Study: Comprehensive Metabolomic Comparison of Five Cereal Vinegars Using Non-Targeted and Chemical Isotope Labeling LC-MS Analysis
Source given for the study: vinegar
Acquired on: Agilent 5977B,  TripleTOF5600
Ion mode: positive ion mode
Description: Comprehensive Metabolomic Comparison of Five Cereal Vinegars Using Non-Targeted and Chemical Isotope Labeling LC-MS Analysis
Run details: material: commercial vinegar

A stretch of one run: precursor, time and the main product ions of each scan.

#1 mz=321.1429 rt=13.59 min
55.057 ... 32
84.079 ... 11
86.095 ... 11
91.049 ... 16
91.056 ... 36
107.048 ... 42
107.083 ... 18
109.080 ... 18
110.076 ... 12
119.056 ... 41
130.081 ... 79
136.080 ... 44
165.958 ... 22
168.092 ... 22
191.066 ... 32
195.074 ... 32
210.087 ... 17
217.094 ... 8
241.103 ... 45
245.104 ... 9
258.122 ... 46
275.125 ... 10
275.152 ... 48
293.134 ... 20
303.120 ... 100
303.171 ... 20
304.117 ... 30
321.145 ... 92

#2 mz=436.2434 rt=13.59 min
70.066 ... 20
72.083 ... 7
84.083 ... 11
86.095 ... 6
86.101 ... 10
122.063 ... 4
128.048 ... 4
130.086 ... 100
135.042 ... 4
146.059 ... 8
149.024 ... 15
163.083 ... 7
166.085 ... 3
187.075 ... 5
188.126 ... 9
219.099 ... 8
220.131 ... 10
229.155 ... 8
243.169 ... 67
271.160 ... 8
271.179 ... 4
277.114 ... 9
293.184 ... 18
296.115 ... 9
319.152 ... 6
321.176 ... 9
418.179 ... 33
436.238 ... 30

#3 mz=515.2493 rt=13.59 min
70.069 ... 26
84.046 ... 10
136.076 ... 34
144.101 ... 100
147.053 ... 8
147.060 ... 6
166.053 ... 3
174.096 ... 5
181.091 ... 15
181.104 ... 4
187.075 ... 7
199.066 ... 7
200.091 ... 7
200.143 ... 7
201.097 ... 4
206.083 ... 6
209.085 ... 8
244.101 ... 4
289.084 ... 4
290.141 ... 4
293.142 ... 9
307.169 ... 77
343.285 ... 7
425.192 ... 5
451.191 ... 22
497.193 ... 26
515.253 ... 63

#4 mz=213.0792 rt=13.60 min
55.059 ... 29
55.942 ... 5
65.039 ... 10
69.037 ... 22
72.082 ... 22
77.045 ... 11
79.053 ... 23
93.074 ... 13
110.977 ... 14
119.011 ... 21
140.050 ... 100
143.073 ... 8
156.071 ... 16
167.065 ... 42
185.110 ... 27
195.058 ... 86
195.077 ... 73
195.101 ... 9
196.084 ... 9

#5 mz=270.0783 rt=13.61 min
70.959 ... 8
72.939 ... 10
128.054 ... 7
141.055 ... 8
154.056 ... 9
155.072 ... 14
156.083 ... 22
165.036 ... 16
167.071 ... 29
168.075 ... 47
169.080 ... 10
179.065 ... 8
180.077 ... 16
181.084 ... 37
182.089 ... 45
183.091 ... 21
196.109 ... 7
197.118 ... 23
205.085 ... 10
207.096 ... 18
208.096 ... 17
209.106 ... 8
211.042 ... 54
223.121 ... 11
224.127 ... 100
229.051 ... 11
242.140 ... 14
252.119 ... 27

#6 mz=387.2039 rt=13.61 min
71.954 ... 2
72.084 ... 3
86.097 ... 2
129.069 ... 3
147.048 ... 3
183.060 ... 3
189.053 ... 3
195.069 ... 53
197.128 ... 3
210.052 ... 3
211.060 ... 3
213.078 ... 100
225.119 ... 3
228.096 ... 3
228.134 ... 3
231.087 ... 8
279.065 ... 2
352.185 ... 3
369.146 ... 8
369.169 ... 5
387.199 ... 34

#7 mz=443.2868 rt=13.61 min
55.057 ... 7
70.065 ... 5
70.073 ... 2
72.082 ... 56
86.097 ... 39
116.070 ... 3
132.101 ... 3
136.075 ... 9
144.100 ... 30
173.128 ... 4
175.119 ... 2
183.110 ... 8
185.164 ... 98
201.108 ... 4
213.158 ... 100
217.148 ... 4
231.169 ... 79
252.101 ... 3
255.166 ... 13
264.113 ... 3
265.075 ... 5
268.105 ... 3
311.040 ... 4
312.230 ... 28
344.253 ... 5
425.155 ... 3
425.207 ... 13
443.286 ... 4

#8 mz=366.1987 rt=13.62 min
70.069 ... 5
72.087 ... 9
84.046 ... 3
130.073 ... 5
137.063 ... 3
140.010 ... 5
151.007 ... 3
162.101 ... 3
172.130 ... 9
192.085 ... 3
192.091 ... 5
195.153 ... 6
205.992 ... 5
224.003 ... 9
237.972 ... 7
260.081 ... 6
263.014 ... 6
263.157 ... 4
263.175 ... 15
278.193 ... 6
295.163 ... 8
309.177 ... 9
320.167 ... 22
330.200 ... 15
331.117 ... 8
348.208 ... 4
348.225 ... 28
366.197 ... 100

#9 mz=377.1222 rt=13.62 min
120.083 ... 11
149.064 ... 13
151.034 ... 11
152.056 ... 24
163.037 ... 10
165.061 ... 28
167.067 ... 95
181.060 ... 16
183.045 ... 10
184.062 ... 17
199.073 ... 9
205.051 ... 22
209.064 ... 11
223.074 ... 14
253.084 ... 10
269.067 ... 23
269.085 ... 13
271.057 ... 8
287.093 ... 9
297.072 ... 18
297.081 ... 11
315.079 ... 26
329.104 ... 100
332.077 ... 16
332.095 ... 48
347.106 ... 16
359.110 ... 39
359.129 ... 17

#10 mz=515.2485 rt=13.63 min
70.067 ... 18
86.098 ... 5
91.052 ... 2
91.063 ... 2
116.075 ... 3
136.075 ... 33
144.101 ... 100
148.073 ... 2
157.095 ... 4
162.045 ... 3
181.088 ... 2
191.070 ... 2
201.096 ... 7
208.061 ... 4
209.052 ... 4
209.093 ... 8
255.076 ... 4
287.106 ... 6
307.167 ... 73
313.159 ... 4
365.096 ... 13
384.207 ... 3
395.134 ... 5
402.197 ... 7
416.216 ... 7
497.132 ... 6
515.246 ... 64

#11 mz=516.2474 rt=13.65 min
70.068 ... 27
136.077 ... 59
144.103 ... 59
145.101 ... 15
145.110 ... 5
173.096 ... 16
198.114 ... 9
201.095 ... 29
262.114 ... 13
272.086 ... 20
277.140 ... 20
307.157 ... 11
307.169 ... 21
308.157 ... 86
308.184 ... 46
369.198 ... 8
377.111 ... 16
403.143 ... 16
421.188 ... 8
498.203 ... 100
498.244 ... 27

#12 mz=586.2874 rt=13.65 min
70.068 ... 3
72.082 ... 5
120.081 ... 12
162.091 ... 7
189.108 ... 2
207.113 ... 8
217.098 ... 3
226.117 ... 37
235.106 ... 4
253.120 ... 17
271.153 ... 7
316.151 ... 17
316.173 ... 21
324.138 ... 22
334.165 ... 11
339.123 ... 5
341.161 ... 18
341.181 ... 10
346.209 ... 2
356.072 ... 10
453.223 ... 9
454.156 ... 6
471.220 ... 9
568.232 ... 13
568.267 ... 32
586.294 ... 100

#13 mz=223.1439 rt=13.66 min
73.049 ... 6
75.029 ... 3
115.003 ... 3
115.055 ... 3
118.999 ... 12
121.078 ... 4
132.918 ... 3
133.014 ... 12
137.100 ... 3
148.954 ... 2
149.029 ... 4
160.953 ... 6
162.933 ... 3
162.969 ... 8
164.986 ... 5
175.978 ... 7
176.983 ... 3
177.955 ... 2
178.963 ... 2
188.986 ... 5
189.025 ... 6
191.000 ... 86
207.032 ... 100
209.013 ... 6

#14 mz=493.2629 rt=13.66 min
72.084 ... 22
86.098 ... 27
116.070 ... 10
120.082 ... 16
121.085 ... 16
137.014 ... 22
137.047 ... 22
164.112 ... 18
166.080 ... 31
183.108 ... 13
209.088 ... 14
229.112 ... 72
251.134 ... 15
267.122 ... 8
289.149 ... 16
300.198 ... 33
301.069 ... 33
312.169 ... 59
317.074 ... 25
350.186 ... 27
380.128 ... 9
380.187 ... 84
387.158 ... 37
394.218 ... 71
447.212 ... 40
475.212 ... 10
475.233 ... 67
493.257 ... 100

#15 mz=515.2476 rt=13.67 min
70.065 ... 18
110.063 ... 6
120.076 ... 5
136.075 ... 36
142.090 ... 7
144.103 ... 100
162.096 ... 8
169.076 ... 8
177.057 ... 8
181.095 ... 25
219.097 ... 7
227.081 ... 2
245.175 ... 2
307.166 ... 91
352.173 ... 14
453.212 ... 7
469.227 ... 13
497.250 ... 14

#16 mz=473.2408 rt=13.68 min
69.075 ... 4
70.068 ... 43
72.083 ... 17
86.098 ... 14
96.044 ... 7
116.071 ... 24
120.074 ... 9
162.059 ... 13
166.084 ... 9
171.106 ... 14
172.110 ... 5
199.178 ... 5
201.070 ... 7
207.093 ... 5
213.118 ... 8
215.139 ... 23
217.135 ... 100
219.154 ... 10
229.157 ... 46
243.136 ... 5
245.123 ... 86
245.138 ... 22
263.148 ... 20
299.082 ... 12
358.210 ... 69
360.230 ... 7
455.167 ... 7
473.238 ... 25

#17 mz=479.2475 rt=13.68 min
120.077 ... 38
144.098 ... 16
173.117 ... 23
196.073 ... 24
207.077 ... 19
207.104 ... 60
223.098 ... 26
233.114 ... 20
235.118 ... 20
249.024 ... 21
265.139 ... 28
268.132 ... 29
277.132 ... 22
279.181 ... 15
296.193 ... 23
307.157 ... 23
309.167 ... 31
320.199 ... 16
334.175 ... 16
336.167 ... 40
350.243 ... 33
355.167 ... 33
364.188 ... 67
368.127 ... 17
371.202 ... 67
433.238 ... 100
433.258 ... 36
461.214 ... 28

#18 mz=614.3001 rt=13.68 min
86.098 ... 16
102.060 ... 9
131.067 ... 10
147.106 ... 10
195.079 ... 23
213.088 ... 10
219.089 ... 7
221.153 ... 7
241.082 ... 41
245.156 ... 13
245.179 ... 35
295.154 ... 9
350.103 ... 6
354.178 ... 13
354.204 ... 9
370.078 ... 10
370.128 ... 100
374.214 ... 6
419.183 ... 10
455.205 ... 28
455.241 ... 21
483.205 ... 79
483.231 ... 20
596.192 ... 6
596.218 ... 8
596.321 ... 16
597.266 ... 20
614.298 ... 47

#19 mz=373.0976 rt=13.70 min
70.070 ... 8
73.049 ... 27
74.055 ... 6
75.046 ... 11
84.044 ... 6
86.101 ... 8
141.069 ... 8
144.103 ... 16
169.082 ... 11
186.117 ... 16
191.000 ... 9
195.051 ... 7
206.053 ... 7
207.096 ... 7
214.122 ... 7
249.988 ... 10
252.964 ... 43
255.151 ... 11
265.072 ... 13
266.997 ... 18
267.993 ... 27
268.996 ... 100
283.037 ... 13
283.055 ... 19
327.128 ... 15
327.156 ... 12
357.062 ... 19
357.090 ... 11

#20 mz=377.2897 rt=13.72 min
70.066 ... 64
77.037 ... 51
79.061 ... 34
93.072 ... 83
105.069 ... 34
109.068 ... 80
115.052 ... 41
120.082 ... 95
121.103 ... 42
131.060 ... 44
137.058 ... 39
151.038 ... 59
161.126 ... 37
163.057 ... 49
167.067 ... 99
183.070 ... 52
188.140 ... 53
189.117 ... 53
191.175 ... 40
228.088 ... 43
241.092 ... 60
249.149 ... 45
259.151 ... 46
277.082 ... 64
305.242 ... 50
359.114 ... 73
359.156 ... 100
359.211 ... 36

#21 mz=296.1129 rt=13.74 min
65.041 ... 22
86.099 ... 32
91.055 ... 6
99.044 ... 2
121.032 ... 27
132.098 ... 21
137.058 ... 5
149.024 ... 10
149.083 ... 10
159.094 ... 8
164.098 ... 5
164.113 ... 5
165.016 ... 100
182.096 ... 3
204.137 ... 12
224.119 ... 6
236.134 ... 10
263.095 ... 13
278.146 ... 3
278.165 ... 3

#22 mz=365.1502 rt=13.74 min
70.065 ... 5
119.053 ... 3
147.039 ... 3
186.103 ... 4
193.096 ... 9
207.086 ... 10
209.093 ... 3
216.073 ... 4
220.096 ... 7
221.101 ... 8
246.120 ... 5
251.128 ... 7
262.153 ... 13
275.104 ... 3
275.124 ... 7
279.109 ... 4
289.125 ... 5
289.137 ... 6
291.147 ... 5
303.134 ... 5
307.101 ... 5
307.117 ... 8
316.124 ... 5
319.141 ... 21
319.153 ... 9
347.125 ... 5
347.144 ... 5
365.149 ... 100

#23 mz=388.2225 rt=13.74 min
70.067 ... 20
73.048 ... 20
86.094 ... 17
98.057 ... 7
103.055 ... 7
120.079 ... 20
129.053 ... 7
144.100 ... 15
147.069 ... 11
157.134 ... 10
186.087 ... 8
217.130 ... 14
222.943 ... 8
231.113 ... 9
241.152 ... 20
245.129 ... 10
248.988 ... 6
250.965 ... 23
250.976 ... 10
255.124 ... 7
265.019 ... 25
266.998 ... 100
281.052 ... 15
306.100 ... 7
342.212 ... 8
355.065 ... 86
370.186 ... 18
371.095 ... 18

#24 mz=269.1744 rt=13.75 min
91.057 ... 11
105.066 ... 24
115.058 ... 17
119.080 ... 22
121.106 ... 13
128.052 ... 20
131.091 ... 18
142.123 ... 14
154.061 ... 25
166.068 ... 38
167.074 ... 51
168.075 ... 15
169.074 ... 15
180.070 ... 11
180.078 ... 40
181.074 ... 27
181.083 ... 55
182.076 ... 43
191.065 ... 16
191.082 ... 11
194.075 ... 17
196.104 ... 22
196.116 ... 17
206.101 ... 11
223.095 ... 18
223.120 ... 100
223.144 ... 24
251.115 ... 19

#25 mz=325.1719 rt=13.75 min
82.993 ... 26
91.057 ... 13
122.053 ... 31
130.088 ... 32
150.097 ... 26
154.082 ... 17
165.072 ... 36
166.085 ... 27
179.120 ... 28
180.079 ... 28
212.083 ... 10
223.111 ... 32
225.117 ... 21
237.112 ... 43
251.141 ... 22
279.109 ... 12
279.178 ... 100
289.187 ... 48
289.206 ... 54
307.190 ... 12
307.205 ... 56
307.220 ... 37

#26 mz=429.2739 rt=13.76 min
69.072 ... 6
72.084 ... 2
86.098 ... 100
120.083 ... 3
132.102 ... 2
157.134 ... 59
185.128 ... 60
199.178 ... 5
227.175 ... 2
245.123 ... 3
245.184 ... 78
253.187 ... 7
298.212 ... 22
429.268 ... 4

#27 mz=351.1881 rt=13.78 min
70.066 ... 3
120.074 ... 5
139.035 ... 7
166.090 ... 4
173.032 ... 3
192.062 ... 7
206.107 ... 8
219.060 ... 3
221.085 ... 6
234.106 ... 6
234.120 ... 15
248.127 ... 5
252.121 ... 78
269.166 ... 6
277.134 ... 8
287.117 ... 3
305.133 ... 7
351.187 ... 100

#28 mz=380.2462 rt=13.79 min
72.083 ... 11
91.057 ... 8
105.066 ... 17
120.083 ... 59
121.083 ... 41
122.091 ... 28
124.071 ... 19
140.108 ... 20
151.039 ... 41
157.095 ... 21
159.070 ... 11
160.075 ... 26
163.081 ... 16
166.089 ... 22
177.090 ... 100
177.121 ... 22
188.082 ... 69
213.164 ... 24
219.150 ... 40
220.158 ... 12
221.159 ... 40
232.103 ... 25
248.163 ... 20
267.168 ... 20
287.104 ... 7
317.094 ... 22
362.212 ... 40
380.242 ... 57

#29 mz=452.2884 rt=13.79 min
86.094 ... 13
91.057 ... 6
146.063 ... 6
146.084 ... 15
151.072 ... 6
155.067 ... 6
233.123 ... 12
241.096 ... 5
253.152 ... 7
259.159 ... 17
279.172 ... 10
293.197 ... 5
307.163 ... 5
309.166 ... 8
312.086 ... 16
321.113 ... 8
321.203 ... 19
338.183 ... 14
338.223 ... 8
339.214 ... 39
352.226 ... 20
353.168 ... 9
392.159 ... 6
416.177 ... 9
434.163 ... 10
434.233 ... 10
434.270 ... 44
452.288 ... 100

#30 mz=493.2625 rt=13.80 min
72.085 ... 17
86.097 ... 28
86.104 ... 24
120.078 ... 100
201.117 ... 14
229.133 ... 31
235.157 ... 8
250.095 ... 16
273.114 ... 75
380.214 ... 40
447.249 ... 32
448.197 ... 21
475.198 ... 22
475.227 ... 17
493.263 ... 45

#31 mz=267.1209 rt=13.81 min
68.049 ... 5
80.054 ... 43
84.045 ... 6
91.059 ... 23
96.040 ... 3
98.098 ... 3
108.045 ... 31
110.055 ... 22
147.089 ... 7
149.056 ... 4
152.114 ... 15
153.115 ... 4
160.982 ... 8
161.133 ... 4
164.042 ... 8
170.078 ... 16
177.077 ... 4
179.091 ... 8
193.133 ... 100
196.070 ... 13
221.133 ... 9
239.149 ... 14
249.125 ... 9
249.137 ... 14
250.957 ... 19

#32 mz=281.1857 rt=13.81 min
65.044 ... 5
69.076 ... 4
70.067 ... 22
77.038 ... 2
88.077 ... 8
97.069 ... 3
123.033 ... 7
125.041 ... 3
138.129 ... 3
149.021 ... 7
150.028 ... 13
151.029 ... 7
153.067 ... 4
153.137 ... 4
156.137 ... 100
163.042 ... 2
166.119 ... 9
178.997 ... 5
194.121 ... 4
205.010 ... 9
248.981 ... 14
263.095 ... 10
263.120 ... 3
265.023 ... 4

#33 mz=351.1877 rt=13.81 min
86.102 ... 11
91.058 ... 9
107.062 ... 9
110.969 ... 5
112.078 ... 7
120.080 ... 41
135.084 ... 5
136.083 ... 16
158.078 ... 14
166.087 ... 9
166.100 ... 4
167.106 ... 6
202.087 ... 10
244.104 ... 4
250.111 ... 54
252.118 ... 72
252.139 ... 16
261.089 ... 7
264.162 ... 11
271.123 ... 22
290.135 ... 4
305.140 ... 8
305.181 ... 44
307.132 ... 12
316.113 ... 12
333.114 ... 12
351.187 ... 100

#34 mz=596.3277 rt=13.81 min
86.098 ... 19
135.071 ... 4
136.074 ... 26
173.129 ... 16
187.147 ... 4
192.102 ... 25
201.122 ... 20
202.088 ... 11
219.132 ... 25
230.082 ... 11
237.123 ... 29
247.110 ... 33
265.121 ... 28
284.153 ... 4
302.162 ... 5
332.211 ... 11
332.229 ... 4
352.165 ... 5
360.195 ... 39
378.193 ... 9
433.250 ... 4
447.229 ... 21
465.212 ... 16
465.239 ... 8
560.292 ... 10
560.337 ... 6
578.239 ... 7
596.325 ... 100

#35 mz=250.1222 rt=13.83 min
53.042 ... 30
69.069 ... 23
81.036 ... 100
131.080 ... 4
159.045 ... 9
191.070 ... 19
204.136 ... 10
232.102 ... 15

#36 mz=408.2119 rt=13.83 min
72.081 ... 11
74.063 ... 9
114.091 ... 13
120.080 ... 30
131.051 ... 11
137.058 ... 7
166.085 ... 32
166.094 ... 6
167.070 ... 6
170.032 ... 4
175.072 ... 8
176.073 ... 13
188.107 ... 4
221.127 ... 9
224.124 ... 20
231.108 ... 19
234.111 ... 9
235.087 ... 7
257.071 ... 10
260.100 ... 5
267.130 ... 11
267.145 ... 18
295.121 ... 5
337.195 ... 11
344.192 ... 6
390.183 ... 12
390.214 ... 20
408.209 ... 100

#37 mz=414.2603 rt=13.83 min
70.067 ... 75
72.082 ... 100
86.099 ... 31
99.052 ... 16
116.072 ... 45
147.085 ... 12
152.099 ... 24
154.086 ... 12
165.068 ... 12
168.099 ... 12
170.116 ... 42
180.102 ... 43
183.149 ... 20
184.154 ... 22
197.136 ... 9
198.108 ... 77
206.073 ... 14
209.133 ... 28
211.131 ... 33
217.151 ... 97
226.143 ... 19
251.172 ... 36
269.145 ... 11
305.137 ... 17
355.085 ... 12
396.146 ... 13
396.210 ... 13
414.257 ... 33

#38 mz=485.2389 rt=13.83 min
84.084 ... 2
96.047 ... 1
102.058 ... 3
112.107 ... 1
120.081 ... 1
136.040 ... 18
156.096 ... 2
166.087 ... 5
179.081 ... 41
179.108 ... 1
179.114 ... 3
207.075 ... 11
216.129 ... 2
220.100 ... 3
222.086 ... 2
262.148 ... 3
263.144 ... 1
283.157 ... 2
310.128 ... 2
318.141 ... 1
320.167 ... 3
338.174 ... 20
377.141 ... 4
439.105 ... 1
439.144 ... 5
485.238 ... 100

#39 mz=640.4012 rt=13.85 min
70.067 ... 3
86.097 ... 3
141.068 ... 1
158.094 ... 1
183.151 ... 13
203.142 ... 2
204.108 ... 1
211.146 ... 11
228.134 ... 3
260.163 ... 1
268.153 ... 1
271.179 ... 4
297.190 ... 1
299.169 ... 4
317.195 ... 2
319.122 ... 1
325.186 ... 2
381.240 ... 3
396.220 ... 5
410.269 ... 2
430.257 ... 2
430.273 ... 2
481.299 ... 3
509.301 ... 8
527.318 ... 1
527.342 ... 1
622.353 ... 2
640.399 ... 100

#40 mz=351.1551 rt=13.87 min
77.043 ... 3
86.100 ... 4
103.051 ... 13
112.075 ... 3
120.081 ... 100
128.051 ... 4
131.052 ... 4
144.058 ... 5
149.059 ... 4
158.080 ... 5
166.087 ... 30
191.062 ... 3
192.096 ... 3
192.115 ... 5
199.998 ... 4
207.071 ... 6
255.012 ... 9
273.040 ... 6
281.092 ... 3
333.140 ... 5
333.176 ... 5

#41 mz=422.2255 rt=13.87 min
70.067 ... 1
81.034 ... 1
84.085 ... 1
86.096 ... 1
112.044 ... 2
120.079 ... 1
136.076 ... 1
140.067 ... 1
150.084 ... 1
167.070 ... 4
200.065 ... 1
210.070 ... 5
210.108 ... 2
211.119 ... 1
217.078 ... 1
219.133 ... 1
225.100 ... 5
234.106 ... 6
267.096 ... 1
290.123 ... 4
299.135 ... 3
309.134 ... 7
319.202 ... 19
363.142 ... 3
365.206 ... 4
376.189 ... 1
404.193 ... 7
422.221 ... 100

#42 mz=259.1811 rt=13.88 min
55.056 ... 2
72.085 ... 22
79.058 ... 7
86.093 ... 4
91.057 ... 5
110.060 ... 6
115.054 ... 9
127.051 ... 6
128.063 ... 37
130.060 ... 6
142.073 ... 7
143.086 ... 50
156.078 ... 13
156.086 ... 3
157.083 ... 17
157.089 ... 16
170.098 ... 4
171.081 ... 11
172.088 ... 22
172.115 ... 24
188.106 ... 18
200.106 ... 100
224.148 ... 37
242.153 ... 86

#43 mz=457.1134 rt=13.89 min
155.061 ... 10
156.043 ... 7
183.055 ... 58
201.071 ... 8
211.052 ... 100
229.058 ... 40
439.154 ... 2

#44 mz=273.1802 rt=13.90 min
67.059 ... 4
69.073 ... 17
86.096 ... 100
103.060 ... 10
114.091 ... 27
132.101 ... 35
144.105 ... 5
203.085 ... 8

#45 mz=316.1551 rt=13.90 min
103.056 ... 2
128.056 ... 2
144.103 ... 3
151.047 ... 3
152.058 ... 3
152.065 ... 4
153.071 ... 5
161.095 ... 2
180.081 ... 4
182.057 ... 4
183.070 ... 7
197.080 ... 2
198.091 ... 100
225.102 ... 7
298.141 ... 94
316.158 ... 16

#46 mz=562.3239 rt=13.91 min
70.067 ... 11
72.083 ... 8
128.071 ... 3
173.129 ... 2
178.088 ... 7
183.110 ... 8
223.102 ... 7
263.139 ... 100
306.126 ... 8
334.148 ... 5
334.188 ... 2
362.211 ... 7
397.156 ... 4
397.239 ... 8
471.158 ... 5
516.130 ... 4
544.245 ... 6
544.312 ... 4
562.331 ... 26

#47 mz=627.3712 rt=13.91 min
70.069 ... 3
169.134 ... 3
173.082 ... 4
183.149 ... 7
201.087 ... 3
211.145 ... 11
215.144 ... 8
223.091 ... 3
272.151 ... 8
282.184 ... 14
286.143 ... 3
296.161 ... 25
314.175 ... 5
337.117 ... 4
367.187 ... 8
367.223 ... 4
373.200 ... 7
395.222 ... 8
395.244 ... 4
395.259 ... 13
447.103 ... 3
466.345 ... 3
486.307 ... 11
494.340 ... 14
496.236 ... 22
609.222 ... 4
609.287 ... 5
627.366 ... 100

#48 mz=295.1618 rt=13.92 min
77.043 ... 5
93.069 ... 8
105.074 ... 9
131.045 ... 10
134.098 ... 3
135.055 ... 13
152.069 ... 4
159.006 ... 7
177.079 ... 4
191.001 ... 12
249.148 ... 9
295.160 ... 100

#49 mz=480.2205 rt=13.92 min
120.081 ... 4
146.062 ... 5
158.077 ... 5
167.070 ... 24
177.058 ... 4
181.042 ... 5
181.055 ... 9
201.061 ... 7
205.080 ... 4
211.068 ... 6
219.112 ... 12
228.117 ... 3
233.080 ... 10
235.102 ... 10
252.129 ... 12
306.095 ... 7
307.143 ... 3
325.107 ... 4
387.131 ... 6
387.153 ... 4
417.158 ... 61
418.202 ... 8
434.145 ... 6
439.137 ... 8
444.159 ... 6
445.080 ... 8
462.226 ... 2
480.221 ... 100

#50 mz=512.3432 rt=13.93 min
70.067 ... 17
72.084 ... 2
86.095 ... 5
114.096 ... 3
157.133 ... 6
183.149 ... 42
185.126 ... 10
211.142 ... 48
225.162 ... 2
231.167 ... 3
248.101 ... 2
253.151 ... 2
281.149 ... 2
282.183 ... 60
298.212 ... 2
302.212 ... 6
312.181 ... 5
324.216 ... 4
352.218 ... 2
367.271 ... 22
381.258 ... 3
395.265 ... 39
413.273 ... 3
466.210 ... 2
494.215 ... 8
494.320 ... 5
494.345 ... 2
512.341 ... 100

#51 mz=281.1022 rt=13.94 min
67.060 ... 8
70.068 ... 20
71.046 ... 4
73.048 ... 4
86.094 ... 4
91.050 ... 15
97.074 ... 9
121.029 ... 3
149.023 ... 29
150.026 ... 17
151.031 ... 37
155.058 ... 9
156.137 ... 100
167.061 ... 3
175.076 ... 15
179.077 ... 3
189.050 ... 3
197.105 ... 3
210.141 ... 3
217.120 ... 7
219.114 ... 3
223.073 ... 10
248.979 ... 11
248.992 ... 4
253.196 ... 7
263.130 ... 7
266.136 ... 4
